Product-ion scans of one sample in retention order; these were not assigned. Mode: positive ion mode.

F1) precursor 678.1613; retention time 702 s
{"peakList": [[81.033, 3], [99.081, 4], [117.091, 13], [157.105, 4], [157.120, 5], [175.133, 8], [186.125, 5], [233.174, 6], [255.159, 4], [313.201, 5], [337.105, 45], [338.109, 9], [351.227, 4], [365.136, 100], [366.140, 20], [380.249, 7], [389.250, 12], [409.268, 15], [409.773, 6], [429.283, 4], [438.286, 17], [438.789, 6], [447.293, 18], [467.311, 12], [467.811, 7], [496.329, 10], [496.835, 5], [505.335, 12], [525.354, 6], [525.851, 5], [545.368, 3], [554.375, 4], [554.875, 3], [563.375, 9], [583.394, 3], [621.419, 9]]}

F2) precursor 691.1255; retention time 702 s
{"peakList": [[687.137, 15], [687.472, 100], [687.807, 80], [688.140, 41], [688.475, 9], [688.811, 4]]}

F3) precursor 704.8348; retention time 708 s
{"peakList": [[99.082, 4], [115.076, 3], [117.091, 8], [157.106, 5], [175.133, 6], [233.176, 3], [313.201, 4], [331.211, 4], [365.136, 100], [366.138, 14], [380.249, 5], [389.252, 6], [409.267, 8], [409.770, 4], [438.289, 9], [447.292, 10], [467.308, 6], [467.809, 4], [496.331, 6], [496.832, 4], [505.332, 8], [525.351, 7], [525.852, 4], [554.372, 4], [563.379, 6], [583.392, 3], [621.416, 7], [622.421, 4], [679.461, 9]]}

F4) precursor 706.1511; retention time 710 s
{"peakList": [[99.082, 2], [117.092, 6], [157.105, 2], [157.122, 3], [175.132, 3], [233.173, 3], [331.210, 2], [351.226, 4], [365.137, 60], [366.140, 12], [371.239, 2], [380.248, 5], [389.250, 6], [409.266, 6], [409.770, 2], [438.287, 9], [438.795, 4], [447.292, 8], [448.296, 2], [467.312, 9], [467.810, 4], [496.331, 6], [496.831, 4], [503.314, 2], [505.333, 5], [506.342, 2], [525.351, 3], [525.851, 2], [554.369, 2], [554.879, 2], [563.376, 5], [583.898, 2], [621.420, 5], [679.461, 7], [680.462, 3], [706.150, 100]]}

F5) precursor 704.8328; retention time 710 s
{"peakList": [[117.091, 9], [157.101, 6], [175.132, 7], [186.124, 6], [233.174, 7], [313.201, 5], [331.207, 3], [342.217, 3], [351.227, 4], [365.136, 100], [366.140, 15], [379.237, 4], [380.247, 9], [380.750, 5], [389.253, 10], [409.268, 12], [409.766, 6], [438.289, 15], [438.790, 7], [447.292, 16], [448.296, 4], [467.312, 12], [467.810, 6], [495.329, 4], [496.329, 9], [496.833, 5], [505.334, 16], [506.339, 4], [525.353, 9], [554.371, 6], [563.373, 11], [564.381, 3], [583.395, 4], [621.419, 14], [679.459, 13], [680.463, 5]]}

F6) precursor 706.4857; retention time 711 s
{"peakList": [[99.082, 2], [117.091, 4], [157.121, 2], [175.132, 3], [186.125, 4], [233.175, 3], [313.199, 3], [331.209, 2], [351.227, 3], [365.136, 40], [366.139, 7], [371.243, 3], [380.247, 5], [380.752, 2], [389.252, 5], [409.268, 5], [409.769, 3], [438.288, 7], [438.792, 3], [447.291, 6], [467.308, 7], [467.810, 3], [496.331, 6], [496.833, 3], [505.336, 6], [525.350, 3], [525.852, 3], [554.372, 3], [554.876, 3], [563.378, 5], [583.394, 2], [621.419, 5], [622.421, 2], [679.458, 7], [680.461, 3], [706.486, 100]]}

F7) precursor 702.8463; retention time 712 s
{"peakList": [[99.080, 14], [115.075, 16], [117.091, 34], [157.103, 14], [157.120, 16], [175.133, 29], [186.123, 18], [233.175, 24], [313.199, 13], [351.222, 16], [365.136, 100], [371.240, 19], [380.245, 23], [380.749, 20], [389.251, 39], [409.267, 43], [409.770, 16], [438.288, 57], [438.791, 35], [447.292, 46], [467.310, 43], [467.810, 30], [496.329, 46], [496.831, 20], [505.334, 43], [525.348, 16], [525.852, 17], [554.374, 30], [554.875, 16], [563.379, 34], [564.380, 16], [583.395, 20], [621.419, 36], [622.422, 17], [679.459, 37], [680.464, 18]]}

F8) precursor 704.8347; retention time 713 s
{"peakList": [[99.081, 7], [117.091, 16], [157.105, 7], [157.123, 9], [175.132, 12], [186.125, 10], [273.189, 7], [313.200, 10], [331.208, 10], [351.222, 9], [365.137, 100], [366.139, 14], [371.241, 7], [380.247, 18], [380.750, 10], [389.251, 15], [409.268, 23], [409.770, 11], [438.290, 23], [438.791, 13], [447.294, 30], [448.297, 8], [467.310, 23], [467.810, 14], [496.332, 18], [496.833, 10], [505.336, 19], [506.341, 7], [525.352, 13], [525.854, 9], [554.376, 12], [563.377, 20], [621.421, 22], [622.420, 7], [679.460, 25], [680.464, 10]]}

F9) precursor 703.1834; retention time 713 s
{"peakList": [[117.092, 28], [157.122, 14], [175.134, 23], [186.125, 19], [215.146, 12], [233.176, 13], [313.200, 17], [351.225, 17], [365.137, 100], [371.244, 14], [380.249, 31], [380.751, 12], [389.253, 38], [409.269, 41], [409.769, 24], [438.289, 48], [438.793, 20], [447.293, 48], [448.300, 11], [467.311, 42], [467.813, 27], [468.315, 11], [496.330, 36], [496.835, 16], [505.334, 30], [506.341, 11], [525.353, 31], [554.373, 19], [554.875, 10], [563.377, 32], [564.384, 11], [583.395, 13], [621.419, 28], [622.422, 11], [679.458, 36], [680.465, 11]]}

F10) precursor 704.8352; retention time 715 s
{"peakList": [[99.081, 11], [117.092, 24], [175.133, 18], [186.124, 13], [215.145, 9], [233.175, 11], [313.199, 9], [331.209, 11], [351.229, 10], [365.136, 100], [366.140, 12], [371.240, 10], [380.247, 20], [389.252, 26], [409.269, 31], [409.770, 10], [429.283, 8], [438.290, 31], [438.790, 16], [447.293, 38], [467.309, 33], [467.813, 17], [496.332, 27], [496.835, 13], [505.337, 26], [525.351, 19], [525.854, 13], [554.373, 15], [554.873, 9], [563.378, 30], [564.378, 8], [583.393, 8], [621.419, 27], [622.419, 9], [679.458, 32], [680.466, 12]]}

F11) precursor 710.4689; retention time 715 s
{"peakList": [[365.137, 57], [366.141, 18], [706.485, 18], [706.820, 100], [707.155, 86], [707.489, 43], [707.823, 13], [708.157, 4]]}

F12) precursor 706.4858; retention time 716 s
{"peakList": [[117.092, 3], [157.104, 2], [175.133, 3], [186.125, 2], [233.176, 1], [273.188, 1], [313.200, 3], [351.225, 2], [365.136, 16], [366.139, 3], [371.240, 2], [380.246, 5], [380.752, 2], [389.251, 5], [409.268, 5], [409.769, 2], [438.287, 6], [438.792, 3], [447.293, 6], [467.309, 6], [467.812, 3], [496.330, 4], [496.834, 3], [505.333, 4], [506.338, 1], [525.352, 4], [525.853, 2], [554.374, 3], [563.375, 5], [564.381, 1], [583.397, 2], [621.417, 4], [622.425, 2], [679.461, 6], [680.464, 2], [706.486, 100]]}

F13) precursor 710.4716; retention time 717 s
{"peakList": [[365.137, 45], [366.140, 15], [706.488, 17], [706.820, 100], [707.154, 76], [707.489, 40], [707.824, 12]]}

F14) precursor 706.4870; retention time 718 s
{"peakList": [[117.091, 4], [175.134, 3], [186.124, 2], [233.177, 2], [313.198, 2], [331.210, 2], [351.227, 2], [365.137, 14], [366.140, 3], [371.241, 2], [380.248, 4], [380.751, 2], [389.251, 5], [409.268, 6], [409.770, 2], [429.284, 2], [438.289, 6], [438.793, 2], [447.294, 6], [448.297, 2], [467.310, 6], [467.812, 3], [496.331, 5], [496.833, 3], [505.336, 5], [525.354, 4], [525.853, 2], [554.374, 2], [563.377, 4], [564.381, 2], [583.395, 2], [621.419, 5], [622.423, 2], [679.462, 5], [680.464, 2], [706.487, 100]]}

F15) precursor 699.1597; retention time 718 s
{"peakList": [[99.081, 31], [115.076, 33], [117.092, 84], [157.121, 32], [175.134, 68], [186.126, 39], [233.176, 49], [291.216, 19], [313.199, 44], [331.209, 36], [351.225, 36], [371.241, 30], [380.247, 68], [380.748, 26], [389.252, 65], [409.267, 82], [409.770, 31], [438.289, 94], [438.793, 41], [447.294, 100], [467.311, 77], [467.811, 35], [496.330, 58], [496.832, 33], [505.335, 77], [506.340, 22], [525.353, 47], [525.855, 33], [554.378, 37], [554.878, 23], [563.379, 64], [564.382, 20], [583.394, 20], [621.421, 68], [679.461, 51], [680.465, 19]]}

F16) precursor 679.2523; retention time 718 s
{"peakList": [[337.105, 43], [338.109, 10], [365.136, 100], [366.141, 21]]}

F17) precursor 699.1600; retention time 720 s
{"peakList": [[87.044, 22], [99.081, 26], [115.076, 29], [117.091, 86], [157.104, 33], [157.121, 24], [175.134, 71], [186.124, 36], [233.176, 44], [273.190, 20], [313.199, 33], [331.210, 26], [351.226, 28], [371.242, 29], [380.247, 62], [380.750, 33], [389.252, 83], [409.269, 82], [409.769, 41], [438.288, 100], [438.791, 40], [447.293, 88], [448.301, 25], [467.310, 82], [467.812, 34], [496.331, 73], [496.831, 39], [505.337, 81], [525.352, 52], [525.849, 22], [554.372, 34], [554.871, 21], [563.375, 66], [583.392, 26], [621.421, 65], [679.462, 68]]}

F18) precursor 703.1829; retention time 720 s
{"peakList": [[99.081, 20], [117.091, 53], [157.105, 25], [157.122, 20], [175.134, 38], [186.125, 30], [313.200, 29], [331.210, 20], [351.226, 32], [365.136, 100], [371.242, 30], [380.246, 57], [380.748, 28], [389.251, 62], [409.268, 73], [409.769, 34], [438.288, 87], [438.791, 50], [447.295, 82], [448.296, 22], [467.310, 86], [467.813, 46], [496.332, 67], [496.832, 36], [505.335, 74], [525.352, 50], [525.854, 27], [554.376, 32], [554.876, 23], [563.377, 59], [583.396, 20], [612.415, 22], [621.419, 68], [622.422, 27], [679.461, 78], [680.462, 23]]}

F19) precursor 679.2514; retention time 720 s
{"peakList": [[337.106, 48], [338.108, 10], [365.136, 100], [366.139, 20], [367.142, 3]]}

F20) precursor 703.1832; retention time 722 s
{"peakList": [[99.081, 22], [117.091, 63], [157.122, 26], [175.132, 37], [186.125, 28], [233.176, 30], [313.200, 27], [351.226, 39], [365.137, 100], [371.242, 29], [380.247, 58], [380.749, 23], [389.251, 75], [409.268, 88], [409.771, 41], [429.282, 24], [438.288, 93], [438.792, 46], [447.293, 90], [448.296, 28], [467.309, 83], [467.811, 50], [496.331, 69], [496.833, 44], [505.335, 69], [506.339, 23], [525.352, 63], [525.854, 29], [554.371, 41], [554.874, 26], [563.376, 63], [583.393, 23], [621.416, 72], [622.422, 25], [679.460, 88], [680.464, 26]]}

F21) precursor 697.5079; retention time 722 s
{"peakList": [[99.080, 23], [108.087, 18], [117.092, 73], [157.106, 27], [157.119, 24], [175.133, 45], [186.125, 32], [233.176, 29], [313.200, 29], [331.212, 25], [342.221, 22], [351.225, 34], [371.244, 18], [380.247, 65], [380.748, 36], [389.252, 82], [390.257, 18], [409.268, 75], [409.771, 32], [438.288, 84], [438.787, 42], [447.293, 87], [448.296, 17], [467.310, 100], [467.811, 47], [496.330, 85], [496.833, 27], [505.331, 48], [525.355, 47], [525.859, 25], [554.371, 30], [554.873, 21], [563.378, 43], [583.396, 19], [621.417, 41], [679.464, 47]]}

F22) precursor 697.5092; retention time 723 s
{"peakList": [[115.075, 26], [117.091, 67], [157.104, 22], [157.122, 26], [175.134, 68], [186.123, 36], [233.174, 44], [313.199, 32], [331.208, 27], [342.222, 27], [351.228, 39], [371.237, 28], [380.248, 64], [380.747, 29], [389.253, 81], [409.268, 87], [409.772, 32], [429.282, 23], [438.290, 100], [438.790, 58], [439.294, 19], [447.293, 89], [448.298, 28], [467.309, 99], [467.812, 36], [496.333, 81], [496.837, 39], [505.334, 65], [525.351, 54], [525.858, 31], [554.374, 36], [563.380, 50], [583.392, 20], [612.418, 21], [621.421, 41], [679.460, 44]]}

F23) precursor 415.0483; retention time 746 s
{"peakList": [[105.034, 41], [106.037, 5], [149.060, 100], [150.063, 15], [150.984, 15], [168.993, 7], [176.998, 4], [194.970, 3], [195.010, 12], [212.983, 15], [220.989, 3], [230.996, 10], [239.000, 15], [265.017, 6], [283.029, 31], [284.028, 4]]}

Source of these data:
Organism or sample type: Homo sapiens
Mass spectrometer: maXis
Preparation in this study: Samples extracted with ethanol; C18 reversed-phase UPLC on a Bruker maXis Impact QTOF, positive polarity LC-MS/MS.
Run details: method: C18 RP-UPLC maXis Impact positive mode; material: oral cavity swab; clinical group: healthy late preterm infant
